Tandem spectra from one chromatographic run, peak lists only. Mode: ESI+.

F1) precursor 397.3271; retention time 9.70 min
strong (>30%): 105.0665 107.0484 107.9644 134.0610 152.1512 174.9992 199.0632 200.0772 209.1314 212.1525 262.1150 284.8153 294.9019 299.1644 327.1919 337.0997 395.3635

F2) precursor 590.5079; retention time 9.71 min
strong (>30%): 255.2292 283.2590
medium (5-30%): 103.0768 121.0857 133.0981 199.1682 213.2222 226.9473 227.1970 228.2010 229.1450 241.1746 243.1423 256.2339 261.1212 277.2032 284.2645 309.1218 389.3180 507.3992 573.5051 574.5239

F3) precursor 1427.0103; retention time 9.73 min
strong (>30%): 107.0855 115.1092 173.1522 217.0982 231.1964 237.1564 249.1407 313.1903 338.1136 368.8089 399.2033 401.1959 435.0868 480.7438 569.4534 654.9310 657.4571 727.9925 728.4915 733.2213 931.6675 1329.2704

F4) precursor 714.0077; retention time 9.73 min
strong (>30%): 115.1109 173.1503 177.0902 231.1897 241.1953 261.1067 269.7208 281.2445 289.2370 298.7370 307.2580 308.2455 323.2575 337.0993 363.1703 377.1903 419.2321 475.2878 696.4561 710.5820 711.5031 711.5759

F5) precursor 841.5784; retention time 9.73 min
strong (>30%): 838.6342 839.1356 839.6349
medium (5-30%): 115.1095 117.0905 173.1522 174.1526 175.1310 227.1991 231.1985 233.1728 261.0797 261.1087 287.2701 298.7520 311.2161 365.1333 371.2348 429.2826 838.1268 838.9778 839.5588

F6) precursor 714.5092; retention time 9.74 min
strong (>30%): 115.1470 117.1264 173.2075 177.1444 231.2663 298.8286 301.3086
medium (5-30%): 174.2061 214.2235 233.2478 240.7742 269.8036 289.3214 299.3344 327.8619 330.3483 377.3177 386.4135 419.3719 443.9819 711.7468 712.7818

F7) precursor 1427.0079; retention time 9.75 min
strong (>30%): 100.1131 115.1475 117.1260 173.2072 204.1156 227.0207 231.2729 357.1812 369.9465 555.9451 578.6872 589.7365 801.5767 945.2562 1056.2592 1167.4570 1320.0521
medium (5-30%): 322.2612 604.4979 715.7322 758.8354 1220.2683

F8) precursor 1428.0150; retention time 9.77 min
strong (>30%): 236.0556 268.3065 269.1314 337.3084 386.4396 429.2802 433.5183 467.3984 477.1270 526.2960 549.8032 564.1795 576.8722 599.8187 617.5458 633.9094 701.1786 763.0097 771.0900 784.1560 826.7153 1300.6354

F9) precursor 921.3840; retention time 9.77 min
strong (>30%): 105.0967 177.2020 261.2723 365.3647 366.3697 545.5795 546.5801 599.6595 678.4059
medium (5-30%): 99.1047 106.0959 135.0868 156.0827 179.2113 233.2953 293.1179 322.1295 341.4190 433.6508 446.0929 554.7761 566.3386

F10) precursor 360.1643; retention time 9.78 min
strong (>30%): 163.1257
medium (5-30%): 105.0653 164.1289
weak (<5%): 106.0673 159.0131 165.1258

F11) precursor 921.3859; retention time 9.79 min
strong (>30%): 105.0650 177.1422 178.1440 322.0311 365.2497 366.2603 377.3055 378.3120
medium (5-30%): 102.0946 252.9569 270.1726 271.2949 286.0921 368.3306 379.3284 577.4757 679.6832 727.7228 778.8053 908.9911 917.7646 918.9609

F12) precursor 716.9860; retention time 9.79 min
strong (>30%): 115.1460 117.1250 173.2060 175.1884 177.1437 231.2671 269.8022 298.8328 377.3124 714.2652 714.7678 715.2652
medium (5-30%): 233.2458 240.7717 261.1928 289.3280 327.8639 357.3852 359.3692 378.3210 463.5013 713.2595

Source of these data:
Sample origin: Homo sapiens
Acquired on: maXis
Study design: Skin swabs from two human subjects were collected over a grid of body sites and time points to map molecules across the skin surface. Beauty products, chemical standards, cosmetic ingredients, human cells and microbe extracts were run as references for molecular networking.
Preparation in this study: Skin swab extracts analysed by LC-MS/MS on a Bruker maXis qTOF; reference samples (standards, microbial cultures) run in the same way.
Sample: material: skin swab
Study: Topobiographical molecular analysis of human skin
